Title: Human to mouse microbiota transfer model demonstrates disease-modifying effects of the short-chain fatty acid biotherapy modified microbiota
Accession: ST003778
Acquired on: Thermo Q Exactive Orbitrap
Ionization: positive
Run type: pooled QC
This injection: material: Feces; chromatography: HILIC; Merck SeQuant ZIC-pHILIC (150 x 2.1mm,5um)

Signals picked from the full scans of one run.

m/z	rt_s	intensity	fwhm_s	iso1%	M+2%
250.892	730	1.6e5	25	-	-
203.956	730	1.6e5	34	-	-
216.124	730	1.6e5	23	-	-
212.056	731	4.6e5	10	-	-
261.119	731	2.7e5	17	-	-
186.076	731	2.5e5	46	-	-
280.016	731	2.2e5	9	-	-
440.830	731	1.7e5	24	-	-
462.351	731	1.7e5	25	-	-
158.097	731	1.5e5	14	-	-
341.174	732	1.3e6	13	-	-
148.097	732	7.6e5	47	-	-
242.103	732	2.7e5	24	-	-
244.093	732	2.6e5	23	-	-
277.731	732	2.2e5	17	-	-
224.176	732	1.6e5	10	-	-
318.203	732	1.5e5	30	-	-
214.043	733	2.7e5	13	-	-
130.095	734	1.0e6	13	-	-
130.073	734	9.4e5	10	-	-
244.080	734	5.5e5	36	-	-
152.069	734	1.9e5	16	-	-
144.977	734	1.8e5	9	-	-
146.160	734	1.5e5	34	-	-
130.076	735	1.2e6	16	-	-
131.084	735	6.2e5	13	-	-
130.127	735	3.5e5	11	-	-
679.572	735	1.8e5	10	-	-
147.077	736	6.0e5	14	-	-
130.050	736	4.9e5	11	-	-
174.051	736	3.3e5	15	-	-
88.076	736	2.9e5	133	-	-
342.178	736	2.3e5	14	-	-
128.959	736	2.0e5	15	-	-
169.059	736	1.7e5	9	-	-
100.025	736	1.4e5	7	-	-
204.087	737	4.8e5	36	-	-
189.205	737	1.6e5	46	-	-
300.707	737	1.4e5	10	-	-
297.120	738	4.1e5	14	-	-
152.113	738	2.3e5	14	-	-
192.087	738	2.1e5	25	-	-
618.184	738	1.9e5	30	-	-
222.098	738	1.9e5	40	-	-
128.949	738	1.9e5	10	-	-
783.569	738	1.6e5	5	-	-
232.118	738	1.6e5	19	-	-
252.049	738	1.6e5	28	-	-
130.070	739	1.2e6	13	-	-
146.082	739	1.1e6	36	-	-
176.129	739	7.5e5	16	-	-
130.107	739	7.4e5	8	-	-
178.123	739	7.2e5	61	15	-
118.071	739	6.1e5	4	-	-
413.290	739	3.4e5	11	-	-
212.137	739	3.2e5	10	-	-
361.172	739	2.7e5	10	-	-
340.191	739	1.8e5	10	-	-
226.192	739	1.7e5	15	-	-
787.669	739	1.6e5	43	-	-
166.108	739	1.4e5	33	-	-
247.130	740	9.4e5	15	-	-
340.217	740	3.2e5	63	-	-
221.137	740	2.7e5	10	-	-
344.135	740	2.1e5	22	-	-
718.539	740	1.7e5	10	-	-
212.017	740	1.6e5	8	-	-
118.077	741	7.3e5	7	-	-
212.061	741	6.8e5	9	-	-
212.113	741	5.1e5	12	-	-
286.013	741	2.1e5	14	-	-
734.260	741	2.0e5	9	-	-
199.061	741	1.7e5	13	-	-
165.055	741	1.6e5	20	-	-
202.070	741	1.6e5	24	-	-
402.145	741	1.5e5	22	-	-
137.046	741	1.4e5	22	-	-
118.072	742	6.6e5	5	-	-
118.098	742	6.1e5	10	-	-
373.979	742	3.4e5	12	-	-
118.121	742	2.2e5	13	-	-
118.054	742	2.1e5	15	-	-
759.573	742	1.9e5	16	-	-
140.069	742	1.7e5	12	-	-
202.043	743	6.5e5	14	-	-
207.098	743	5.3e5	15	-	-
159.113	743	2.3e5	14	-	-
162.051	743	2.3e5	13	-	-
156.102	743	1.8e5	26	-	-
212.079	744	5.8e5	16	-	-
329.175	744	5.2e5	11	-	-
119.083	744	3.9e5	13	-	-
733.257	744	3.4e5	10	-	-
440.263	744	3.0e5	12	-	-
506.226	744	2.4e5	13	-	-
231.098	744	2.3e5	15	-	-
318.203	744	2.3e5	12	-	-
571.310	744	2.1e5	17	-	-
340.328	744	2.1e5	21	-	-
342.265	744	1.9e5	5	-	-
790.624	744	1.9e5	12	-	-
203.956	744	1.8e5	15	-	-
308.008	744	1.8e5	9	-	-
810.598	744	1.7e5	14	-	-
373.259	744	1.7e5	34	-	-
85.064	744	1.7e5	159	-	-
119.094	744	1.6e5	6	-	-
212.034	744	1.6e5	16	-	-
357.214	744	1.6e5	15	-	-
131.118	744	1.6e5	17	-	-
180.045	744	1.5e5	16	-	-
198.090	744	1.3e6	16	-	-
220.635	744	7.2e5	15	-	-
300.156	744	4.5e5	18	-	-
268.015	744	3.8e5	13	-	-
223.075	744	3.5e5	12	-	-
220.041	744	2.7e5	12	-	-
100.039	744	1.9e5	43	-	-
735.574	744	1.5e5	15	-	-
118.094	745	6.9e5	12	-	-
434.209	745	2.7e5	10	-	-
277.732	745	2.4e5	11	-	-
106.972	745	2.0e5	23	-	-
407.954	745	1.9e5	9	-	-
268.104	745	1.8e5	20	-	-
234.134	745	1.6e5	25	-	-
241.155	746	1.4e6	15	12	-
118.078	746	6.8e5	8	-	-
212.176	746	2.5e5	42	-	-
301.991	746	2.0e5	17	-	-
285.242	746	1.7e5	45	-	-
225.197	746	1.6e5	15	-	-
152.057	747	1.2e6	16	-	-
380.113	747	6.9e5	13	23	-
225.132	747	3.5e5	83	-	-
358.918	747	1.6e5	11	-	-
174.039	748	1.1e6	15	-	-
189.124	748	6.1e5	12	-	-
245.187	748	3.6e5	43	-	-
634.267	748	1.8e5	12	-	-
203.054	748	1.5e5	12	-	-
190.013	749	4.1e5	13	-	-
150.606	749	2.4e5	19	-	-
216.124	749	2.4e5	24	-	-
147.113	749	1.5e5	13	-	-
176.092	750	2.2e5	10	-	-
233.916	750	1.5e5	6	-	-
633.264	751	3.6e5	15	-	-
352.254	751	2.3e5	27	-	-
274.093	751	2.0e5	20	-	-
220.134	751	1.4e5	17	-	-
102.128	752	6.1e5	99	-	-
194.103	752	3.8e5	16	-	-
130.967	752	3.1e5	151	-	-
243.109	752	2.8e5	16	-	-
212.937	752	1.8e5	94	-	-
300.706	752	1.6e5	12	-	-
213.133	753	2.0e5	55	-	-
186.125	753	1.5e5	11	-	-
428.179	754	6.9e5	15	24	-
120.973	754	5.0e5	73	-	-
392.288	754	1.6e5	21	-	-
358.880	755	3.0e5	69	-	-
144.102	755	2.4e5	11	-	-
340.227	755	2.2e5	9	-	-
196.106	755	1.7e5	15	-	-
129.957	755	1.6e5	26	-	-
186.945	756	7.7e5	152	-	-
292.877	756	2.2e5	30	-	-
300.131	756	1.9e5	18	-	-
100.112	757	2.5e5	39	-	-
89.107	757	2.3e5	70	-	-
209.165	757	2.3e5	13	-	-
402.884	757	2.3e5	16	-	-
301.151	757	2.1e5	14	-	-
244.130	758	1.4e6	14	-	-
213.179	758	1.9e5	54	-	-
391.183	758	1.5e5	9	-	-
116.103	759	7.1e5	13	-	-
129.139	759	4.7e5	143	-	-
262.143	759	2.2e5	20	-	-
219.020	759	1.9e5	8	-	-
146.160	759	1.8e5	19	-	-
117.068	760	1.0e6	14	-	-
296.197	760	3.3e5	25	-	-
332.076	760	3.1e5	16	-	-
231.134	760	2.9e5	13	-	-
157.098	760	2.4e5	15	-	-
156.066	760	2.3e5	85	-	-
252.916	760	2.0e5	46	-	-
327.191	760	1.7e5	9	-	-
322.188	760	1.6e5	11	-	-
362.243	760	1.6e5	4	-	-
229.155	761	1.3e6	13	-	-
138.053	761	5.2e5	13	-	-
237.180	761	2.3e5	52	-	-
158.082	761	2.1e5	18	-	-
129.066	761	1.5e5	32	-	-
92.043	761	1.5e5	19	-	-
327.158	762	1.3e6	12	24	-
574.096	762	7.0e5	9	-	-
340.191	762	2.3e5	9	-	-
245.133	762	2.3e5	8	-	-
245.114	762	6.4e5	13	-	-
116.040	762	5.7e5	10	-	-
170.093	762	4.5e5	14	-	-
147.169	762	4.1e5	148	-	-
340.303	762	3.1e5	6	-	-
324.565	762	3.0e5	12	-	-
200.028	762	2.4e5	11	-	-
177.128	762	2.2e5	118	-	-
702.498	762	2.0e5	11	-	-
157.134	762	1.8e5	26	-	-
446.847	762	1.8e5	49	-	-
246.134	762	1.6e5	9	-	-
143.082	763	3.8e5	14	-	-
285.109	763	2.8e5	16	-	-
212.176	763	2.7e5	19	-	-
648.124	763	1.8e5	13	-	-
230.159	763	1.7e5	6	-	-
186.125	763	1.6e5	52	-	-
810.598	763	1.4e5	10	-	-
195.102	764	9.7e5	52	-	-
292.909	764	5.1e5	71	-	-
380.876	764	2.4e5	72	-	-
489.267	764	2.3e5	9	-	-
452.357	764	1.8e5	10	-	-
124.087	764	1.5e5	10	-	-
136.022	764	1.5e5	52	-	-
116.054	765	8.7e5	13	-	-
96.957	765	3.7e5	101	-	-
212.068	765	3.1e5	23	-	-
234.134	765	1.6e5	49	-	-
340.784	767	1.6e5	9	-	-
136.950	767	1.6e5	15	-	-
248.648	767	1.4e5	16	-	-
370.170	767	1.4e5	12	-	-
124.039	768	1.1e6	14	-	-
334.866	768	1.8e5	38	-	-
322.108	768	1.7e5	11	-	-
340.217	769	3.2e5	50	-	-
446.262	769	2.5e5	22	-	-
548.866	769	2.2e5	26	-	-
486.866	769	1.5e5	13	-	-
212.936	769	1.5e5	47	-	-
172.097	769	1.5e5	52	-	-
247.058	770	4.2e5	13	-	-
235.118	770	1.5e5	5	-	-
474.105	771	5.9e5	11	-	-
270.121	771	4.3e5	15	-	-
440.830	771	1.7e5	51	-	-
228.135	771	1.7e5	21	-	-
212.079	772	4.5e5	7	-	-
513.127	772	3.5e5	11	-	-
787.604	772	1.7e5	37	-	-
191.103	773	3.6e5	12	-	-
340.303	773	2.7e5	12	-	-
202.070	773	1.5e5	18	-	-
152.113	773	1.5e5	44	-	-
223.635	774	1.1e6	15	-	-
257.067	775	8.6e5	14	23	-
228.098	775	3.2e5	12	-	-
340.227	775	2.0e5	14	-	-
256.060	775	1.7e5	22	-	-
289.050	776	3.8e5	31	-	-
343.307	776	2.4e5	10	-	-
464.845	776	2.1e5	31	-	-
340.112	776	1.8e5	13	-	-
350.121	776	1.8e5	39	-	-
318.130	777	1.3e6	13	15	-
212.062	777	3.1e5	5	-	-
352.877	777	1.6e5	11	-	-
759.573	777	1.5e5	10	-	-
234.109	778	4.9e5	22	-	-
433.169	778	4.4e5	10	-	-
196.106	778	1.6e5	22	-	-
349.118	779	1.0e6	31	-	-
129.103	779	7.9e5	25	-	-
209.166	779	2.3e5	15	-	-
277.731	779	1.9e5	13	-	-
151.085	779	1.8e5	22	-	-
220.065	779	1.5e5	12	-	-
212.173	779	1.4e5	5	-	-
192.087	780	5.2e5	12	-	-
407.111	780	3.2e5	17	-	-
201.124	780	2.6e5	15	-	-
275.161	781	9.7e5	15	16	-
100.112	781	1.9e5	30	-	-
275.136	781	1.5e5	13	-	-
187.945	781	1.4e5	36	-	-
136.063	782	4.7e5	18	-	-
597.221	782	3.4e5	14	-	-
203.053	782	3.3e5	16	-	-
352.117	782	2.3e5	10	-	-
363.219	782	2.3e5	24	-	-
372.250	782	1.7e5	43	-	-
234.185	782	1.6e5	47	-	-
204.064	782	7.4e5	15	20	-
226.046	782	4.9e5	16	-	-
212.112	782	3.5e5	18	-	-
175.058	782	1.7e5	12	-	-
362.102	782	1.5e5	12	-	-
131.118	782	1.5e5	47	-	-
146.159	782	1.4e5	11	-	-
193.069	783	2.1e5	10	-	-
332.010	783	1.8e5	15	-	-
596.218	784	1.3e6	14	-	-
119.049	784	5.9e5	16	-	-
248.027	784	5.1e5	14	-	-
289.164	784	3.8e5	9	-	-
134.028	784	3.1e5	13	-	-
229.182	784	2.0e5	5	-	-
598.217	784	1.7e5	11	-	-
226.192	784	1.7e5	47	-	-
105.074	784	1.7e5	54	-	-
415.993	784	1.5e5	11	-	-
147.044	785	5.7e5	13	-	-
147.077	785	4.6e5	14	-	-
137.984	785	4.1e5	151	-	-
423.217	785	2.6e5	37	-	-
180.045	785	2.1e5	45	-	-
132.965	785	1.5e5	54	-	-
282.003	785	1.5e5	5	-	-
123.044	786	8.8e5	13	-	-
118.065	786	1.6e5	16	-	-
298.651	787	1.5e5	10	-	-
169.059	787	1.4e5	13	-	-
122.007	788	5.9e5	159	-	-
106.972	788	2.1e5	29	-	-
679.572	788	1.4e5	30	-	-
303.167	789	3.4e5	11	-	-
144.102	790	6.0e5	14	-	-
316.188	790	2.5e5	17	-	-
497.339	790	2.4e5	50	-	-
212.014	790	1.5e5	28	-	-
110.072	791	3.0e5	15	-	-
226.937	793	5.4e5	115	-	-
414.163	793	2.1e5	15	-	-
228.123	793	1.5e5	27	-	-
235.118	793	1.5e5	24	-	-
166.054	794	1.2e6	12	-	-
489.268	794	3.0e5	17	-	-
340.226	794	2.9e5	18	-	-
378.152	794	1.7e5	15	-	-
361.209	794	1.6e5	15	-	-
274.188	795	2.5e5	17	-	-
302.082	796	1.6e5	9	-	-
224.114	797	2.3e5	17	-	-
300.707	797	1.7e5	34	-	-
175.108	798	2.7e5	17	-	-
111.056	798	1.7e5	10	-	-
702.497	798	1.4e5	19	-	-
274.092	799	5.0e5	14	-	-
204.088	799	1.5e5	39	-	-
292.103	800	2.1e5	15	-	-
314.085	800	1.6e5	15	-	-
456.353	800	1.4e5	21	-	-
178.072	801	6.9e5	12	-	-
247.130	801	6.0e5	17	-	-
189.124	801	2.4e5	15	-	-
340.328	801	2.1e5	7	-	-
100.112	801	1.9e5	22	-	-
230.068	801	1.6e5	9	-	-
202.922	801	8.1e5	153	-	-
270.120	801	7.0e5	14	-	-
230.138	801	2.1e5	12	-	-
252.096	803	2.4e5	17	-	-
290.172	803	1.9e5	15	-	-
334.866	804	2.1e5	17	-	-
235.635	805	2.8e5	23	-	-
441.202	806	4.4e5	19	-	-
374.858	807	2.9e5	66	-	-
268.894	808	6.8e5	150	-	-
351.159	808	1.7e5	13	-	-
308.886	809	3.0e5	57	-	-
340.303	809	2.5e5	26	-	-
89.071	810	3.8e5	82	-	-
159.077	810	2.2e5	17	-	-
164.092	810	1.6e5	28	-	-
340.316	811	1.7e5	10	-	-
268.104	812	5.9e5	26	-	-
313.115	812	4.9e5	13	-	-
212.052	812	1.7e5	13	-	-
177.088	813	6.6e5	20	-	-
280.092	813	6.3e5	9	-	-
169.098	813	1.4e5	39	-	-
406.132	815	1.1e6	26	22	-
703.577	815	2.9e5	26	-	-
285.242	815	2.1e5	54	-	-
462.351	815	1.8e5	54	-	-
759.573	815	1.6e5	10	-	-
111.044	815	1.4e5	9	-	-
238.192	815	1.4e5	6	-	-
217.069	816	5.4e5	11	-	-
559.159	816	4.1e5	21	-	-
734.570	816	3.7e5	32	-	-
199.070	816	3.0e5	12	-	-
157.109	816	2.1e5	49	-	-
295.680	816	1.9e5	8	-	-
103.123	816	1.5e5	50	-	-
